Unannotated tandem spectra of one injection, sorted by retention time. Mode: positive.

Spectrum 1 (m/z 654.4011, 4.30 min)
80.058 3 / 87.047 2 / 89.064 13 / 99.048 3 / 102.073 8 / 124.086 7 / 133.091 20 / 144.083 2 / 145.055 26 / 146.058 2 /
146.100 4 / 155.105 3 / 177.119 9 / 221.146 2 / 233.111 2 / 337.118 100 / 338.121 25 / 339.123 4

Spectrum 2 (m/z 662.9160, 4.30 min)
87.048 5 / 89.064 34 / 99.048 8 / 101.028 5 / 102.072 7 / 124.086 9 / 133.091 58 / 144.082 11 / 145.055 100 / 146.059 5 /
146.099 5 / 166.096 9 / 177.119 25 / 189.083 5 / 221.147 8 / 233.112 7 / 277.138 7 / 661.365 6

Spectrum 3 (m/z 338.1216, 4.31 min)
119.089 14 / 179.009 17 / 197.020 19 / 215.033 33 / 274.232 14 / 336.198 46 / 336.266 100 / 338.123 91

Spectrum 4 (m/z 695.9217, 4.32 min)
87.047 4 / 89.063 27 / 99.048 8 / 102.072 5 / 124.086 6 / 133.091 47 / 144.083 19 / 145.055 100 / 146.059 6 / 155.106 5 /
166.097 13 / 177.119 23 / 188.110 8 / 189.084 6 / 210.126 5 / 221.146 10 / 233.112 10 / 277.138 5

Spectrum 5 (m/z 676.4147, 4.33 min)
80.059 7 / 87.048 7 / 89.064 44 / 99.048 9 / 102.072 21 / 124.085 24 / 133.091 76 / 145.055 100 / 146.058 7 / 146.100 17 /
155.106 14 / 177.119 30 / 221.145 8 / 233.109 8 / 337.118 57 / 338.121 9 / 365.151 92 / 366.155 15

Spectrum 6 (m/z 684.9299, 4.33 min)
87.048 5 / 89.064 25 / 99.047 8 / 102.071 7 / 124.087 12 / 133.092 63 / 144.083 12 / 145.055 100 / 146.058 7 / 146.099 5 /
155.105 11 / 166.097 5 / 177.119 29 / 189.083 4 / 221.146 7 / 233.112 10 / 277.138 6 / 683.383 7

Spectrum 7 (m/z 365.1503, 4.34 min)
105.038 10 / 179.008 6 / 195.112 5 / 215.023 7 / 363.194 6 / 363.228 9 / 365.150 100

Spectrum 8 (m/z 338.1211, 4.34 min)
105.039 33 / 164.115 17 / 179.011 18 / 215.030 27 / 217.086 14 / 285.075 16 / 335.197 62 / 336.199 100 / 336.262 23 / 338.124 87

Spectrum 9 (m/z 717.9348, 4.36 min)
87.049 6 / 89.064 33 / 99.049 5 / 102.072 6 / 124.086 6 / 133.091 64 / 144.083 13 / 145.055 100 / 146.059 5 / 155.105 6 /
166.096 13 / 175.102 7 / 177.118 29 / 188.111 9 / 189.084 6 / 221.148 12 / 233.111 13 / 277.139 6

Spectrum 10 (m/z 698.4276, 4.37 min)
87.048 10 / 89.063 38 / 99.047 7 / 102.072 22 / 124.086 22 / 127.046 6 / 131.077 7 / 133.092 70 / 144.083 15 / 145.055 100 /
146.099 16 / 155.106 12 / 175.104 7 / 177.119 28 / 189.084 7 / 221.146 7 / 233.113 6 / 277.140 6

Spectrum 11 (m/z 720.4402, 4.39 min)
87.048 11 / 89.064 68 / 99.049 9 / 102.072 21 / 124.084 24 / 133.090 98 / 144.081 8 / 145.055 100 / 146.099 25 / 155.104 11 /
166.097 10 / 175.104 9 / 177.119 44 / 189.085 8 / 199.135 8 / 221.146 17 / 233.109 13 / 277.144 9

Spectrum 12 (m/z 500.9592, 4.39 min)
89.063 28 / 99.048 14 / 101.027 7 / 102.072 16 / 124.085 11 / 133.091 45 / 144.082 12 / 145.055 100 / 146.058 8 / 146.099 10 /
152.066 7 / 166.097 8 / 174.080 8 / 177.119 18 / 196.095 13 / 221.146 10 / 233.087 7 / 277.107 12

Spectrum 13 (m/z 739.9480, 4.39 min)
87.050 8 / 89.064 35 / 102.072 7 / 117.095 5 / 124.086 11 / 133.091 65 / 144.083 11 / 145.054 100 / 146.099 9 / 149.065 8 /
166.098 11 / 177.119 32 / 199.136 6 / 221.148 9 / 233.111 10 / 277.138 13 / 337.117 47 / 338.121 8

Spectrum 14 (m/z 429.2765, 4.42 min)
105.038 2 / 119.090 2 / 138.099 2 / 149.066 4 / 152.114 13 / 153.117 3 / 170.122 5 / 215.029 5 / 233.080 3 / 255.215 2 /
265.198 13 / 293.194 2 / 293.220 3 / 427.238 3 / 427.287 2 / 429.276 100

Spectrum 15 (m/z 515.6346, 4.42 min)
73.033 9 / 89.063 39 / 99.047 14 / 102.072 24 / 124.084 15 / 133.091 63 / 144.083 14 / 145.055 100 / 155.105 8 / 166.096 12 /
174.079 13 / 177.118 30 / 188.110 9 / 196.094 17 / 221.146 8 / 224.092 9 / 337.266 10 / 481.268 10

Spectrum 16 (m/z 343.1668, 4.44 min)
105.037 100 / 106.040 5 / 127.115 2 / 130.091 2 / 163.081 97 / 164.085 10 / 165.085 2 / 215.030 5 / 267.066 2

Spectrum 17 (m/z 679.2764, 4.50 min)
243.109 1 / 337.117 55 / 338.119 8 / 365.150 100 / 366.154 22 / 367.157 4

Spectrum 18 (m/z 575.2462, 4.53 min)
261.119 42 / 262.123 8 / 337.117 100 / 338.120 19 / 339.125 3 / 365.150 2 / 366.150 1

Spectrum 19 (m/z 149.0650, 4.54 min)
77.042 17 / 78.047 3 / 95.052 33 / 105.039 100 / 106.043 7 / 149.064 14

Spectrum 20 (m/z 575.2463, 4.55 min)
261.119 45 / 262.123 6 / 337.117 100 / 338.120 19 / 339.124 2 / 365.147 3

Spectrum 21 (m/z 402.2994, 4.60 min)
81.075 7 / 85.031 7 / 95.089 17 / 105.038 6 / 107.089 7 / 121.105 10 / 137.137 24 / 144.106 10 / 149.065 6 / 155.149 38 /
156.154 6 / 163.154 23 / 181.165 10 / 199.176 10 / 215.030 7 / 241.186 6 / 325.215 5 / 402.299 100

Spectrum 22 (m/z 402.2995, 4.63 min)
147.122 11 / 155.148 12 / 159.122 19 / 195.124 16 / 197.139 16 / 209.140 13 / 211.153 18 / 223.156 13 / 243.147 16 / 269.162 14 /
305.237 55 / 323.248 46 / 333.232 32 / 351.244 100 / 352.249 12 / 369.254 65 / 387.268 12 / 402.299 29

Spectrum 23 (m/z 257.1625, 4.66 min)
79.059 12 / 85.032 59 / 95.053 10 / 95.087 12 / 105.036 100 / 105.075 17 / 106.039 15 / 107.052 12 / 117.075 9 / 119.089 14 /
121.067 9 / 133.069 12 / 144.106 20 / 162.117 73 / 163.081 42 / 163.123 9 / 197.019 18 / 215.030 21

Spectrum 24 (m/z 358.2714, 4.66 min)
67.058 5 / 81.073 16 / 85.031 13 / 95.089 40 / 96.093 5 / 105.036 67 / 105.074 10 / 125.103 4 / 137.137 55 / 144.104 9 /
149.065 6 / 155.149 41 / 163.081 100 / 164.083 6 / 195.145 5 / 215.030 5 / 215.183 5 / 358.271 42

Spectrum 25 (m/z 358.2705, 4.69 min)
85.029 5 / 93.075 5 / 95.088 6 / 105.037 100 / 107.089 6 / 135.124 8 / 137.137 13 / 145.060 5 / 149.062 7 / 155.148 7 /
163.081 89 / 164.085 10 / 247.104 5 / 356.287 7 / 358.275 8

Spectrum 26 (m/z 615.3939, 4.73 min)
129.095 8 / 135.122 4 / 141.022 3 / 145.107 4 / 213.169 4 / 215.185 4 / 227.188 5 / 239.187 5 / 241.202 5 / 253.203 9 /
349.302 11 / 367.310 19 / 368.317 5 / 385.323 100 / 386.326 29 / 387.331 6 / 403.335 21 / 404.338 6

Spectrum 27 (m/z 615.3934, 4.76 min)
129.095 9 / 201.169 4 / 213.170 4 / 215.186 5 / 227.189 5 / 253.202 9 / 255.220 4 / 349.300 15 / 365.149 4 / 367.313 19 /
385.323 100 / 386.326 26 / 387.332 4 / 403.335 12 / 404.334 5 / 560.356 4 / 561.355 4 / 578.364 4

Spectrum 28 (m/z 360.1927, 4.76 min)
95.051 5 / 95.089 5 / 105.037 69 / 137.137 7 / 163.081 100 / 164.085 14 / 358.272 4

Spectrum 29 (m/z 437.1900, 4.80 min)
95.089 8 / 145.108 6 / 147.122 13 / 157.109 7 / 175.118 9 / 189.120 7 / 227.133 7 / 233.085 6 / 235.141 26 / 246.151 6 /
251.187 7 / 285.074 7 / 365.294 8 / 377.165 19 / 378.172 8 / 435.177 100 / 435.259 25 / 437.190 8

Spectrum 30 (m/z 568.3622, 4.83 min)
161.139 9 / 175.156 9 / 201.168 10 / 213.170 11 / 253.203 10 / 291.121 20 / 321.272 12 / 339.279 26 / 356.305 100 / 357.310 25 /
374.315 11 / 393.288 21 / 496.303 9 / 514.312 21 / 515.325 12 / 532.329 10 / 534.336 9 / 565.388 15

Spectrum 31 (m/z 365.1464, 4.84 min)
215.026 8 / 243.107 5 / 363.225 8 / 365.146 100

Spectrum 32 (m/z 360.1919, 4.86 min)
105.037 84 / 106.040 8 / 149.066 5 / 163.080 100 / 164.082 15

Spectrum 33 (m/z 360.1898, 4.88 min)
85.032 11 / 95.087 5 / 105.037 90 / 106.037 5 / 119.090 5 / 137.137 5 / 144.107 6 / 161.138 8 / 163.080 100 / 164.084 10 /
179.146 5 / 197.020 5 / 197.158 13 / 358.269 25

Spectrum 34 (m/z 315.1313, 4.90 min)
77.043 1 / 105.036 37 / 106.040 3 / 142.164 4 / 149.064 100 / 150.068 10 / 154.127 5 / 158.162 1 / 172.139 3 / 209.067 2

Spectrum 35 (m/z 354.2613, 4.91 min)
143.089 62 / 145.105 100 / 157.105 43 / 169.106 34 / 170.114 31 / 183.122 54 / 185.137 58 / 196.129 28 / 209.138 48 / 225.172 43 /
227.148 37 / 235.155 60 / 245.160 45 / 253.168 61 / 271.177 45 / 297.192 46 / 317.234 32 / 335.245 31

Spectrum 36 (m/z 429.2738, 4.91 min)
105.036 7 / 125.099 5 / 145.106 3 / 215.028 6 / 227.134 4 / 245.148 3 / 335.249 8 / 353.260 5 / 354.265 4 / 355.270 4 /
371.267 3 / 427.229 8 / 427.308 7 / 429.274 100

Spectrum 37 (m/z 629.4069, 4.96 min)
109.105 5 / 141.022 9 / 201.169 5 / 213.170 6 / 227.184 4 / 253.202 9 / 255.216 6 / 325.263 4 / 363.318 9 / 381.326 100 /
382.329 30 / 399.339 54 / 400.341 24 / 401.343 4 / 417.348 15 / 418.356 6 / 557.364 6 / 575.366 9

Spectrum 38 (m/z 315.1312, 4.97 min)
85.031 16 / 95.052 1 / 105.037 39 / 106.039 4 / 144.107 2 / 149.063 100 / 150.067 8 / 257.180 2

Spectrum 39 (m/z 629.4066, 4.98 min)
109.105 3 / 141.023 11 / 159.034 3 / 227.185 4 / 253.202 4 / 255.218 4 / 345.154 7 / 363.312 11 / 381.325 100 / 382.330 31 /
383.331 5 / 399.336 35 / 400.340 10 / 417.347 9 / 418.352 4 / 557.363 10 / 558.364 3 / 575.375 9

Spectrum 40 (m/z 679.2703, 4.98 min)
337.113 56 / 338.117 13 / 339.123 3 / 365.076 2 / 365.145 100 / 365.203 2 / 366.148 22 / 367.133 3 / 368.158 1

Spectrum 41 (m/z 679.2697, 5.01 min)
243.102 1 / 299.146 2 / 337.113 57 / 338.118 11 / 365.032 1 / 365.068 2 / 365.145 100 / 366.150 23 / 367.128 4 / 368.134 1 /
385.196 1

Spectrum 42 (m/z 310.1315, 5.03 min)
71.016 11 / 86.994 4 / 95.092 5 / 100.025 11 / 105.035 8 / 116.020 41 / 118.035 27 / 121.104 5 / 140.109 6 / 149.061 7 /
166.961 100 / 167.962 9 / 184.969 8 / 197.016 5 / 215.024 5

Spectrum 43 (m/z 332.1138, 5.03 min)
105.036 26 / 106.040 1 / 140.018 3 / 149.063 100 / 150.066 10 / 177.034 1 / 197.018 1 / 215.029 1

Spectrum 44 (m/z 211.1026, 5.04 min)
77.040 5 / 95.050 12 / 105.037 100 / 106.036 7 / 149.064 61

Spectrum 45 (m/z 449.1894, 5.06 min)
149.062 4 / 159.119 4 / 193.135 5 / 199.155 5 / 203.133 6 / 215.029 5 / 225.171 4 / 227.129 4 / 233.080 5 / 259.163 4 /
333.102 21 / 429.312 6 / 447.286 9 / 449.190 100

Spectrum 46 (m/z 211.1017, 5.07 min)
95.051 19 / 105.037 100 / 149.064 61

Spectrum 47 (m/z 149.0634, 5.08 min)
77.042 23 / 95.052 32 / 96.055 4 / 105.038 100 / 106.046 10 / 149.063 21

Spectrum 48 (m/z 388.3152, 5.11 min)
85.031 99 / 86.034 7 / 93.075 2 / 95.087 2 / 105.037 2 / 107.087 3 / 109.104 4 / 121.103 4 / 125.099 4 / 135.121 7 /
144.106 16 / 145.107 3 / 191.183 10 / 209.191 7 / 215.029 3 / 311.229 27 / 312.231 3 / 388.316 100

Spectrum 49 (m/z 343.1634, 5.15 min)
95.052 3 / 95.088 3 / 105.036 100 / 106.040 9 / 121.108 2 / 149.067 7 / 163.079 93 / 164.082 12 / 179.008 3 / 215.024 5 /
285.077 4

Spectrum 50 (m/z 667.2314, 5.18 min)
165.095 3 / 337.112 57 / 338.118 15 / 339.121 2 / 351.130 3 / 353.024 4 / 353.107 100 / 354.112 18 / 355.110 5 / 355.287 2 /
455.198 2 / 622.041 2 / 665.434 2

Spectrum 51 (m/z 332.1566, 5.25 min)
105.036 26 / 106.039 3 / 121.031 3 / 149.063 100 / 150.066 10 / 165.058 7 / 215.028 3

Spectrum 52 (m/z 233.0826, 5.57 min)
105.035 4 / 118.088 5 / 125.988 2 / 144.000 3 / 149.062 100 / 150.066 11 / 158.158 5 / 163.078 26 / 164.081 3 / 194.121 4 /
195.052 3 / 207.062 2 / 211.099 4 / 217.109 2 / 223.066 5 / 233.083 37

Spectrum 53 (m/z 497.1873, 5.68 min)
215.023 2 / 233.047 3 / 233.083 36 / 234.092 3 / 267.057 2 / 285.066 1 / 305.100 2 / 321.244 2 / 381.030 1 / 381.102 35 /
382.107 7 / 383.109 2 / 497.187 100

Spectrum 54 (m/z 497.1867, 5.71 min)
105.032 2 / 109.105 2 / 129.055 6 / 135.119 2 / 197.015 2 / 233.082 22 / 234.088 3 / 251.152 2 / 277.075 18 / 285.073 2 /
375.146 4 / 381.100 24 / 382.106 6 / 407.073 3 / 497.186 100

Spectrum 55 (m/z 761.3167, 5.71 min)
241.135 7 / 299.144 35 / 300.149 6 / 301.154 4 / 339.198 3 / 445.240 6 / 457.169 12 / 475.179 100 / 476.127 3 / 476.185 38 /
477.187 6

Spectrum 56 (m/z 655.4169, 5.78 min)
137.135 2 / 149.097 2 / 165.093 26 / 166.101 2 / 177.096 2 / 191.107 2 / 203.113 3 / 205.126 5 / 337.044 2 / 337.109 100 /
338.043 2 / 338.114 91 / 339.116 24 / 341.197 2 / 369.290 2 / 425.348 14 / 426.355 6 / 443.350 3

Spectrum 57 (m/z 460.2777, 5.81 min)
91.054 5 / 107.088 23 / 119.087 100 / 120.091 14 / 129.057 7 / 135.083 52 / 136.085 8 / 147.066 5 / 149.059 4 / 165.096 5 /
215.025 4 / 415.221 4

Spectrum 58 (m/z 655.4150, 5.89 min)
123.118 3 / 137.140 3 / 165.093 38 / 166.097 3 / 177.091 2 / 191.109 3 / 205.126 10 / 206.133 2 / 231.140 4 / 337.110 98 /
338.112 100 / 339.115 19 / 340.119 3 / 341.199 13 / 425.347 13 / 426.350 4 / 443.355 7 / 444.360 4

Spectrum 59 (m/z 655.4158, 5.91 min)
165.093 21 / 205.126 3 / 231.141 4 / 235.183 3 / 337.109 96 / 338.112 100 / 339.116 20 / 341.199 7 / 366.281 16 / 367.285 5 /
394.276 9 / 395.271 3 / 422.270 7 / 425.349 7 / 426.349 3 / 443.355 5 / 465.354 2 / 493.348 4

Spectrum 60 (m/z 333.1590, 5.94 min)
105.035 31 / 106.040 5 / 149.062 100 / 150.065 12 / 163.080 1 / 179.003 3 / 197.014 3 / 215.027 5 / 285.067 3

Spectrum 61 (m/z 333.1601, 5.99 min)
95.050 1 / 105.035 34 / 106.038 3 / 149.061 100 / 150.065 12 / 160.993 1 / 179.004 4 / 197.015 8 / 215.025 11 / 267.057 2 /
285.068 2

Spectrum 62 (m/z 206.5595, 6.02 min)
77.040 16 / 95.050 17 / 105.036 100 / 106.041 8 / 117.003 11 / 150.987 16 / 160.992 15 / 179.004 48 / 197.016 76

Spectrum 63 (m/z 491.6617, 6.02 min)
105.035 39 / 106.038 3 / 149.061 62 / 150.065 6 / 179.004 4 / 197.014 6 / 215.025 11 / 267.057 6 / 273.081 3 / 285.068 9 /
334.101 100 / 335.103 12 / 345.069 3 / 371.085 12 / 372.088 2 / 389.095 9 / 475.112 28 / 476.116 8

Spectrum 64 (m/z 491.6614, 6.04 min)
105.035 40 / 106.038 3 / 149.061 62 / 150.065 7 / 179.004 4 / 197.014 6 / 215.025 11 / 267.056 6 / 273.081 3 / 285.067 9 /
334.100 100 / 335.103 12 / 345.069 3 / 371.085 12 / 372.088 2 / 389.095 9 / 475.112 28 / 476.115 8

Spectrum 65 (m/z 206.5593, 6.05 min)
77.039 18 / 95.050 18 / 105.035 100 / 106.041 5 / 117.003 4 / 150.986 5 / 160.993 19 / 165.997 4 / 168.995 8 / 179.005 44 /
197.014 57 / 198.016 8

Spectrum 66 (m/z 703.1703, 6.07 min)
149.061 3 / 197.014 2 / 215.024 2 / 267.056 3 / 285.067 5 / 371.086 3 / 389.051 14 / 390.055 3 / 391.045 4 / 407.061 100 /
408.064 19 / 409.058 29 / 410.062 4 / 411.055 1 / 425.072 2 / 430.081 2

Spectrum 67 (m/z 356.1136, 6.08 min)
91.057 3 / 105.035 64 / 119.050 6 / 149.061 100 / 150.063 6 / 160.992 4 / 163.076 7 / 179.003 7 / 197.013 11 / 215.026 18 /
233.034 3 / 267.055 7 / 285.068 6 / 311.081 5

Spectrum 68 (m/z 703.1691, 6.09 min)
149.061 5 / 197.012 2 / 215.025 3 / 267.058 3 / 285.066 6 / 365.141 2 / 371.081 2 / 389.050 19 / 390.053 4 / 391.049 5 /
391.094 2 / 406.961 2 / 407.060 100 / 408.065 22 / 409.060 35 / 410.061 6 / 411.065 2 / 425.070 2

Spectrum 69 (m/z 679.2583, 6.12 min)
337.108 57 / 338.111 11 / 365.139 100 / 366.143 24 / 367.145 3 / 391.094 1 / 483.347 2 / 501.361 5 / 502.365 1 / 677.454 1

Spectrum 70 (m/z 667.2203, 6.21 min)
233.081 5 / 337.106 100 / 338.110 15 / 339.114 2 / 339.255 2 / 351.130 2 / 353.102 6 / 355.217 9 / 356.223 2 / 369.200 3 /
371.215 2 / 373.228 32 / 374.233 4 / 391.203 1 / 391.241 8 / 392.241 1 / 664.358 2 / 665.350 1

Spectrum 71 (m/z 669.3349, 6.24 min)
233.080 5 / 337.107 100 / 338.109 18 / 353.084 2 / 355.219 17 / 365.138 3 / 371.082 2 / 371.213 3 / 373.228 54 / 374.234 15 /
375.233 3 / 391.203 5 / 391.239 20 / 392.246 5 / 407.060 3 / 622.026 2 / 667.327 3 / 669.339 13

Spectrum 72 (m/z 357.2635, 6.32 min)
105.032 11 / 149.061 4 / 163.078 14 / 215.026 5 / 355.287 9 / 357.263 100

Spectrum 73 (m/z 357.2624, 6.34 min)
105.033 10 / 149.062 5 / 163.076 14 / 215.024 5 / 355.286 6 / 357.264 100

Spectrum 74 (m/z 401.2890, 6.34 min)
105.035 5 / 149.062 11 / 160.991 4 / 163.076 4 / 179.005 3 / 197.014 3 / 215.024 9 / 285.038 2 / 285.066 3 / 371.078 2 /
399.307 3 / 401.289 100

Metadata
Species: Homo sapiens
Mass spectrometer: maXis
Preparation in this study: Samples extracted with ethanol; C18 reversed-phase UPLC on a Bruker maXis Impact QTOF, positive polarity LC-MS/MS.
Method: C18 RP-UPLC maXis Impact positive mode
Clinical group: healthy late preterm infant
Material: feces
Tags: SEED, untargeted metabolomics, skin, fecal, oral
